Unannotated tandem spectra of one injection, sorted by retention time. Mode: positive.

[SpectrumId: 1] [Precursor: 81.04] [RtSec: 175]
peak 53.998 29.5; peak 54.034 100.0

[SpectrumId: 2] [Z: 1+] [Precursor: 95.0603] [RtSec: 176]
peak 53.998 100.0; peak 54.034 70.4; peak 95.060 24.6

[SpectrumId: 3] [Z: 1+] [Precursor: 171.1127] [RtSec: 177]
peak 55.055 9.9; peak 57.057 7.6; peak 72.045 27.9; peak 84.081 7.0; peak 89.071 13.3; peak 100.112 7.6;
peak 108.081 7.3; peak 125.108 100.0; peak 171.113 85.6

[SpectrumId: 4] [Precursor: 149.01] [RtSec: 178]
peak 59.049 5.0; peak 62.929 52.5; peak 73.064 17.5; peak 121.965 9.5; peak 125.998 100.0; peak 149.013 14.5

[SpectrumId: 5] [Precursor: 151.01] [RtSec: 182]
peak 64.927 40.5; peak 89.060 26.4; peak 127.996 100.0; peak 151.011 10.6

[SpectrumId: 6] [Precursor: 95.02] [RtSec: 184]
peak 53.998 100.0; peak 54.034 77.9

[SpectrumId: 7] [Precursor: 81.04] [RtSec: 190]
peak 53.998 34.7; peak 54.034 100.0

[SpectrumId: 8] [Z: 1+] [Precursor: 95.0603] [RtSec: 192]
peak 53.998 100.0; peak 54.034 79.2; peak 95.060 29.3

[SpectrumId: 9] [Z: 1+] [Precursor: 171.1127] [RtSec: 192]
peak 55.054 10.0; peak 57.058 7.7; peak 72.045 29.8; peak 83.086 4.1; peak 84.081 4.6; peak 89.071 15.6;
peak 100.112 9.9; peak 108.080 9.7; peak 125.108 100.0; peak 171.113 76.6

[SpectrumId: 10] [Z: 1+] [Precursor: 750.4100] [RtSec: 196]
peak 515.413 64.6; peak 516.414 20.5; peak 517.416 5.9; peak 532.438 57.4; peak 533.441 20.2; peak 534.447 5.7;
peak 537.390 4.7; peak 560.474 100.0; peak 561.470 37.8; peak 562.469 10.4; peak 647.462 7.4; peak 709.378 7.2

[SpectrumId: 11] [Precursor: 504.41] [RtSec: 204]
peak 55.018 64.4; peak 57.070 4.5; peak 89.005 53.7; peak 115.021 19.9; peak 143.016 100.0; peak 161.027 4.9

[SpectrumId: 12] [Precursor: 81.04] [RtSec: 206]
peak 53.998 33.4; peak 54.034 100.0; peak 55.017 9.3; peak 57.069 5.9

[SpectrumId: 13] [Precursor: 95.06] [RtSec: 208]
peak 53.998 100.0; peak 54.034 69.5; peak 95.060 11.6

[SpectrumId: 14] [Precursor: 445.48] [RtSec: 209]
peak 84.080 6.0; peak 152.062 12.7; peak 153.070 4.3; peak 165.071 7.4; peak 169.064 4.8; peak 179.073 4.9;
peak 180.081 21.9; peak 190.066 17.7; peak 191.072 5.2; peak 192.067 6.5; peak 205.077 23.1; peak 206.083 12.7;
peak 207.091 100.0; peak 211.144 16.1

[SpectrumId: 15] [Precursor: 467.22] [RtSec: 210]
peak 233.126 9.4; peak 238.030 4.8; peak 410.195 15.0; peak 424.199 32.0; peak 439.211 100.0; peak 458.091 5.2;
peak 467.216 89.4

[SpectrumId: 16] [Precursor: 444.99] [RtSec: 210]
peak 84.081 6.4; peak 152.062 10.6; peak 153.070 5.1; peak 165.071 6.6; peak 169.064 4.0; peak 179.073 4.8;
peak 180.081 20.8; peak 190.066 15.9; peak 191.075 5.3; peak 192.067 6.9; peak 205.077 20.9; peak 206.083 12.7;
peak 207.091 100.0; peak 211.144 14.6

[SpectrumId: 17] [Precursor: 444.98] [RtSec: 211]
peak 84.081 6.0; peak 152.062 12.2; peak 153.070 4.6; peak 165.071 6.0; peak 178.065 4.1; peak 179.073 4.1;
peak 180.081 21.6; peak 190.066 15.6; peak 191.074 5.2; peak 192.067 6.3; peak 205.077 20.5; peak 206.083 14.1;
peak 207.091 100.0; peak 211.144 16.9

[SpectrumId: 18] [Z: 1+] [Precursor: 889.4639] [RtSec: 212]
peak 84.081 4.7; peak 152.062 15.0; peak 165.071 6.8; peak 178.065 4.7; peak 180.081 19.8; peak 190.066 26.0;
peak 191.074 8.1; peak 196.075 4.5; peak 205.077 20.7; peak 206.083 12.2; peak 207.091 100.0; peak 211.143 12.5;
peak 417.226 9.6; peak 445.237 46.4

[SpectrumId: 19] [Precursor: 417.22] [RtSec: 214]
peak 152.062 5.7; peak 180.082 11.7; peak 190.066 38.4; peak 191.074 16.9; peak 192.068 6.2; peak 205.077 11.5;
peak 207.091 100.0; peak 211.144 5.1

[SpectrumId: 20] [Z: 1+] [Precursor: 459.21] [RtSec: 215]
peak 152.062 11.6; peak 153.070 5.3; peak 165.071 7.1; peak 179.073 5.6; peak 180.081 21.0; peak 190.066 13.4;
peak 191.075 5.1; peak 192.066 6.5; peak 205.077 20.7; peak 206.083 10.3; peak 207.091 100.0; peak 225.124 11.2;
peak 459.209 5.4

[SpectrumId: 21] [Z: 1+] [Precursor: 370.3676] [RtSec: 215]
peak 57.070 4.0; peak 58.066 52.3; peak 100.112 61.2; peak 105.070 8.8; peak 142.159 68.5; peak 202.180 4.7;
peak 370.368 100.0

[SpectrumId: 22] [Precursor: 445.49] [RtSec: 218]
peak 84.081 7.1; peak 152.062 10.8; peak 153.070 4.7; peak 165.071 6.9; peak 179.073 4.0; peak 180.081 19.3;
peak 190.066 13.5; peak 191.074 4.7; peak 192.066 6.9; peak 205.077 21.2; peak 206.083 13.4; peak 207.091 100.0;
peak 211.144 14.9

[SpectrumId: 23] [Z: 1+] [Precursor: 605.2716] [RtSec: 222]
peak 152.062 20.7; peak 165.071 67.8; peak 178.079 31.0; peak 179.086 17.8; peak 180.081 14.7; peak 190.066 57.6;
peak 191.074 34.9; peak 192.080 100.0; peak 195.149 14.9; peak 207.091 28.8; peak 261.101 27.3; peak 365.112 17.0;
peak 383.121 18.9; peak 386.219 36.8

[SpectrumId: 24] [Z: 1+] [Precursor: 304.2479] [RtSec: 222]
peak 53.002 5.2; peak 55.054 8.7; peak 69.070 62.7; peak 111.116 100.0; peak 199.168 11.0

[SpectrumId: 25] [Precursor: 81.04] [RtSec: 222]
peak 53.998 38.0; peak 54.034 100.0

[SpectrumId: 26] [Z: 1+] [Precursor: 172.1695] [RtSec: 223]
peak 53.003 1.4; peak 57.070 10.5; peak 60.044 17.6; peak 62.929 1.1; peak 74.096 3.5; peak 107.951 1.3;
peak 116.107 21.3; peak 126.110 1.1; peak 130.159 14.6; peak 172.169 100.0

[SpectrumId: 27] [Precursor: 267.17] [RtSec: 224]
peak 91.054 10.4; peak 98.984 100.0; peak 119.050 25.3

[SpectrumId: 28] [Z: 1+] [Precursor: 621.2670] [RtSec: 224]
peak 152.062 18.1; peak 165.070 55.3; peak 178.078 33.4; peak 179.086 19.0; peak 180.081 10.9; peak 190.065 53.4;
peak 191.073 31.6; peak 192.080 100.0; peak 207.090 20.1; peak 211.144 14.8; peak 261.101 23.2; peak 365.111 13.4;
peak 383.126 16.6; peak 402.221 29.3

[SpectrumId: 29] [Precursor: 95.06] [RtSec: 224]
peak 53.998 100.0; peak 54.034 77.0; peak 95.060 12.4

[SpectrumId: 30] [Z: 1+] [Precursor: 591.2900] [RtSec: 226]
peak 152.062 31.8; peak 165.070 59.4; peak 178.079 28.4; peak 180.081 26.2; peak 190.066 73.5; peak 191.074 49.0;
peak 192.080 100.0; peak 193.065 16.2; peak 207.091 62.7; peak 210.092 15.0; peak 249.102 15.1; peak 261.101 31.9;
peak 351.134 24.1; peak 369.141 34.5

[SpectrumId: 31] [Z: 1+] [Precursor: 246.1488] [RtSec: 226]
peak 94.065 38.6; peak 111.044 100.0; peak 146.060 22.0; peak 158.096 5.6; peak 186.091 18.2; peak 204.102 28.2;
peak 246.149 15.4

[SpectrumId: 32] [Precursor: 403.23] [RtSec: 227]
peak 65.039 4.5; peak 68.997 17.4; peak 83.049 4.2; peak 91.055 19.1; peak 92.057 6.2; peak 119.050 100.0;
peak 120.053 44.4; peak 129.018 26.4; peak 157.014 14.4; peak 185.081 17.4; peak 237.113 6.1; peak 238.117 10.5

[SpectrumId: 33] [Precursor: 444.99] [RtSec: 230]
peak 84.081 6.6; peak 152.062 12.4; peak 165.071 6.9; peak 169.064 4.5; peak 179.073 4.3; peak 180.081 21.5;
peak 190.066 17.1; peak 191.075 5.0; peak 192.066 6.7; peak 205.077 23.7; peak 206.083 14.1; peak 207.091 100.0;
peak 211.144 15.5

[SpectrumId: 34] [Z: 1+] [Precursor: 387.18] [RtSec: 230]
peak 53.039 7.9; peak 69.034 6.1; peak 79.055 11.2; peak 91.054 11.0; peak 93.070 9.3; peak 103.054 7.2;
peak 105.070 100.0; peak 119.050 15.4; peak 121.065 9.9

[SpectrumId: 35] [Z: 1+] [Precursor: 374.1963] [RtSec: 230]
peak 65.039 10.1; peak 91.054 30.7; peak 119.050 100.0; peak 237.113 6.0

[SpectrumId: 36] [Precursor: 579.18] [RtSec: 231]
peak 141.070 4.2; peak 167.072 10.1; peak 168.080 34.1; peak 182.097 7.6; peak 210.092 16.3; peak 212.072 7.8;
peak 226.088 22.3; peak 317.089 15.4; peak 331.091 100.0

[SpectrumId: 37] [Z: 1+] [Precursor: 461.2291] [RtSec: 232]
peak 82.065 5.6; peak 152.062 10.0; peak 153.070 4.1; peak 165.071 6.4; peak 169.064 4.4; peak 180.081 19.7;
peak 190.066 15.5; peak 191.072 4.7; peak 192.067 7.0; peak 205.077 19.1; peak 206.083 12.0; peak 207.091 100.0;
peak 227.140 15.8; peak 461.232 8.8

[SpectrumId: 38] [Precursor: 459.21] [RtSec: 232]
peak 152.062 11.5; peak 153.070 4.3; peak 165.071 7.1; peak 169.064 4.9; peak 178.065 4.4; peak 180.081 18.9;
peak 190.066 14.8; peak 191.074 4.2; peak 192.067 7.4; peak 205.077 21.4; peak 206.083 12.9; peak 207.091 100.0;
peak 225.124 9.8; peak 459.209 6.6

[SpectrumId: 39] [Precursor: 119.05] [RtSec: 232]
peak 57.972 6.9; peak 65.039 17.0; peak 91.054 100.0; peak 119.050 31.6

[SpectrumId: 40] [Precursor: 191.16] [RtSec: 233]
peak 57.070 12.8; peak 59.050 100.0; peak 61.986 8.3; peak 91.054 13.7

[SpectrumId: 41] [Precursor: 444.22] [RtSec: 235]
peak 152.062 12.0; peak 153.067 4.8; peak 165.071 8.3; peak 180.081 14.8; peak 181.086 14.1; peak 190.064 12.1;
peak 191.070 14.5; peak 205.077 18.9; peak 206.080 29.5; peak 207.092 86.7; peak 208.096 100.0; peak 209.130 9.4;
peak 210.132 7.6; peak 444.223 11.6

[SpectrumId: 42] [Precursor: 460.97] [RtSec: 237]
peak 82.065 4.8; peak 152.062 8.8; peak 165.071 5.3; peak 180.081 17.5; peak 190.066 12.4; peak 191.074 4.2;
peak 192.067 5.7; peak 205.077 17.7; peak 206.083 11.5; peak 207.091 100.0; peak 227.140 11.5

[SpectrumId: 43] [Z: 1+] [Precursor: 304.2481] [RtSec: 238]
peak 53.003 7.0; peak 55.055 11.0; peak 69.070 74.1; peak 111.117 100.0; peak 199.168 11.2

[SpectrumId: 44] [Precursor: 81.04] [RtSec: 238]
peak 53.998 34.1; peak 54.034 100.0

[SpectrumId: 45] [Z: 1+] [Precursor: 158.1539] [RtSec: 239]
peak 57.070 13.8; peak 102.091 34.4; peak 158.155 100.0

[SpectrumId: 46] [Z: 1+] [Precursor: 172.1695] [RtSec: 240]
peak 53.002 1.0; peak 57.070 9.0; peak 60.044 17.0; peak 74.096 1.5; peak 116.107 20.5; peak 130.159 15.9;
peak 172.169 100.0

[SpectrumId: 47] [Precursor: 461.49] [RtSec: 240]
peak 82.065 5.2; peak 152.062 12.3; peak 153.070 4.7; peak 165.071 7.6; peak 178.065 4.4; peak 180.081 18.3;
peak 190.066 15.7; peak 191.075 4.4; peak 192.066 6.8; peak 205.077 20.2; peak 206.083 12.3; peak 207.091 100.0;
peak 227.140 11.2

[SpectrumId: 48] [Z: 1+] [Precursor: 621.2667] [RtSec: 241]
peak 152.062 18.8; peak 165.070 62.6; peak 178.079 30.0; peak 179.086 19.3; peak 190.066 56.9; peak 191.074 42.0;
peak 192.080 100.0; peak 193.066 12.9; peak 207.091 26.6; peak 211.144 15.6; peak 261.101 27.7; peak 365.111 16.8;
peak 383.121 15.9; peak 402.221 24.3

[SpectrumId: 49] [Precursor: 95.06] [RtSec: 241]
peak 53.998 100.0; peak 54.034 66.0; peak 95.060 18.4

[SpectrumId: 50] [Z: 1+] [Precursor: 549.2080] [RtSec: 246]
peak 154.065 4.1; peak 182.085 11.9; peak 195.092 9.1; peak 223.088 9.4; peak 224.096 8.8; peak 225.101 38.2;
peak 251.081 15.0; peak 257.129 11.0; peak 269.090 14.0; peak 301.116 100.0

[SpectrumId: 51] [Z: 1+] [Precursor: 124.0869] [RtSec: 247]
peak 62.010 4.2; peak 82.945 7.1; peak 83.061 21.6; peak 124.087 100.0

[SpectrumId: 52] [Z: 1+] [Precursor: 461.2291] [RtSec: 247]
peak 82.065 5.8; peak 152.062 11.1; peak 153.071 4.4; peak 165.071 6.6; peak 180.081 19.9; peak 190.066 14.8;
peak 191.072 4.1; peak 192.066 6.4; peak 205.077 19.9; peak 206.083 13.4; peak 207.092 100.0; peak 227.140 9.5;
peak 461.231 5.0

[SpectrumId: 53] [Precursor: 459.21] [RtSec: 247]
peak 82.065 4.5; peak 152.062 14.6; peak 153.070 4.9; peak 165.071 7.0; peak 169.064 6.3; peak 179.073 4.8;
peak 180.081 22.6; peak 190.066 15.5; peak 191.075 4.9; peak 192.066 7.5; peak 205.077 21.9; peak 206.083 12.6;
peak 207.092 100.0; peak 225.124 9.0

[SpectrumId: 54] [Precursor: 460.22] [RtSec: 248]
peak 74.097 29.1; peak 152.062 9.9; peak 166.073 4.9; peak 180.079 19.4; peak 181.085 16.4; peak 190.066 14.9;
peak 191.069 17.1; peak 205.076 20.8; peak 206.080 32.8; peak 207.092 100.0; peak 208.096 87.8; peak 225.124 12.8;
peak 226.124 4.9; peak 460.218 14.6

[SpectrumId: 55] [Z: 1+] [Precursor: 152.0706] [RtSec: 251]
peak 50.999 4.3; peak 65.039 13.3; peak 79.054 10.0; peak 89.039 7.2; peak 92.050 12.1; peak 107.049 9.7;
peak 110.060 100.0; peak 134.059 44.7; peak 152.071 73.2

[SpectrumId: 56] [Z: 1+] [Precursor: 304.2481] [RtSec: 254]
peak 53.002 7.7; peak 55.055 11.8; peak 69.070 75.0; peak 111.116 100.0; peak 199.169 10.7

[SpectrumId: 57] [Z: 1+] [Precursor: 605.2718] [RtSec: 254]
peak 152.062 19.4; peak 165.070 58.7; peak 178.079 21.6; peak 179.086 14.1; peak 180.081 16.1; peak 190.066 60.3;
peak 191.074 35.3; peak 192.080 100.0; peak 195.149 14.2; peak 207.092 25.7; peak 261.100 29.1; peak 365.112 21.3;
peak 383.121 20.8; peak 386.226 37.5

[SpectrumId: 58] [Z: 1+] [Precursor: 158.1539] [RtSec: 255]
peak 53.002 2.3; peak 57.070 18.1; peak 98.096 3.0; peak 102.091 40.6; peak 158.153 100.0

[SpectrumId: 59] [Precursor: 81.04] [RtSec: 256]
peak 53.998 41.7; peak 54.034 100.0

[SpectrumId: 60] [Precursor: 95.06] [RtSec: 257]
peak 53.998 100.0; peak 54.034 66.9; peak 95.060 15.0

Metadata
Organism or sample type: Homo sapiens
Acquired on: Q Exactive
Preparation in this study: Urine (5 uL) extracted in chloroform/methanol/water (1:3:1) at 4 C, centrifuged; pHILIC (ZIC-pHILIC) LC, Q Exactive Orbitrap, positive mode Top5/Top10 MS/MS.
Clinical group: resistant hypertension patients
Smoking: NonSmoker
Extract: chloroform/methanol/water (1:3:1)
Material: urine
Method: pHILIC, Q Exactive, positive mode MS/MS
Project: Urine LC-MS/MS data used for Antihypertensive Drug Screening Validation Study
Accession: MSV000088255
